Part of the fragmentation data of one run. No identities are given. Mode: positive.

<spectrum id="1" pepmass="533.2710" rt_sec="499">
<mz>214.1230 276.1752 430.2188 476.2332 477.2173 478.3114 490.2632 505.2498 505.2798 515.2436 516.2463 517.2446 518.2239 531.3683</mz>
<height>9 9 10 10 12 9 13 15 12 100 40 11 12 9</height>
</spectrum>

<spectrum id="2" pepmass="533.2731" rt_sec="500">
<mz>90.9746 107.9678 128.9612 196.1771 234.8985 251.1628 423.2824 474.3003 477.2360 505.2466 515.2435 516.2440 517.2645 518.2852</mz>
<height>21 18 18 16 18 18 16 19 17 21 100 60 24 19</height>
</spectrum>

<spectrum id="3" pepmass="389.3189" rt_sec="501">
<mz>99.0784 109.0606 109.1001 123.0824 123.1122 124.0839 135.0785 137.0977 161.1303 179.1430 180.1424 194.1642 205.1568 277.2473</mz>
<height>19 19 18 16 16 18 16 17 16 100 29 18 23 20</height>
</spectrum>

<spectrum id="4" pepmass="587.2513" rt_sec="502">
<mz>122.1027 203.0598 243.9542 253.1628 500.2262 510.2059 511.2086 514.2055 521.9151 527.2105 529.2353 543.2412 544.2369 545.2519</mz>
<height>41 40 31 31 33 34 29 33 40 100 38 56 31 35</height>
</spectrum>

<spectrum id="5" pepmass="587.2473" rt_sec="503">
<mz>226.9472 239.1258 249.1600 265.1081 297.1730 362.8433 511.2142 512.2193 513.2170 521.2735 525.1611 527.2020 543.2450 544.3514</mz>
<height>73 43 41 53 44 44 41 46 45 46 43 50 100 46</height>
</spectrum>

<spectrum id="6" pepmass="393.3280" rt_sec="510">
<mz>145.1034 147.1152 155.0881 171.1101 173.0962 199.1561 213.1256 214.1549 241.1604 251.1773 267.1743 268.1800 297.2293 324.2410</mz>
<height>53 24 30 38 100 37 32 24 26 62 35 45 25 25</height>
</spectrum>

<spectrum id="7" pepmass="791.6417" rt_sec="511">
<mz>280.8915 298.8647 375.2046 381.2975 382.2958 404.2135 433.3947 455.2831 490.3202 523.3182 555.6207 563.7943 590.7417 630.8318</mz>
<height>8 8 7 100 25 10 8 7 7 7 7 7 8 8</height>
</spectrum>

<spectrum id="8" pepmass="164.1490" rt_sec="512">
<mz>105.0536 107.0725 117.9755 118.0707 119.0695 120.0795 121.0904 123.0991 134.0968 135.1038 136.1038 146.0742 149.1224 162.1248</mz>
<height>13 10 10 9 12 13 14 14 37 100 28 14 25 10</height>
</spectrum>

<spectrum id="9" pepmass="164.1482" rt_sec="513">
<mz>120.0829 121.0844 122.0917 123.0922 132.0622 134.0965 135.1047 136.1053 146.0738 146.0931 148.1151 149.1177 150.1013 164.1449</mz>
<height>12 14 12 15 13 91 100 17 15 12 34 47 14 31</height>
</spectrum>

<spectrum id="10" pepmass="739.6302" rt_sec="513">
<mz>189.0127 243.9450 262.9191 325.2749 326.8957 327.1476 363.0373 381.2943 382.3004 413.3218 451.3453 607.3545 705.4488 737.5099</mz>
<height>11 11 13 11 13 11 12 100 24 12 11 11 11 12</height>
</spectrum>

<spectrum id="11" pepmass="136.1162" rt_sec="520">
<mz>80.9765 91.0492 94.0698 102.0298 103.0550 105.0553 106.0624 120.0805 121.0581 121.0869 122.0902 124.0788 132.0827 134.0953</mz>
<height>11 8 8 8 17 9 38 38 10 100 11 7 7 21</height>
</spectrum>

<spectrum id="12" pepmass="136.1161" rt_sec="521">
<mz>91.0520 94.0638 102.0457 106.0625 107.0727 120.0799 121.0869 122.0890 123.0962 132.0710 134.0938</mz>
<height>29 12 13 31 10 72 100 9 13 5 23</height>
</spectrum>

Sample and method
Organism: Acropora yongei
MS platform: maXis
Preparation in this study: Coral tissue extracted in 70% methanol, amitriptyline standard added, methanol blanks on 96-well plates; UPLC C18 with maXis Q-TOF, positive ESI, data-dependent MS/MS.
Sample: material: coral tissue extract; extract: 70% methanol; method: C18 UPLC, positive ESI, maXis Q-TOF
Title: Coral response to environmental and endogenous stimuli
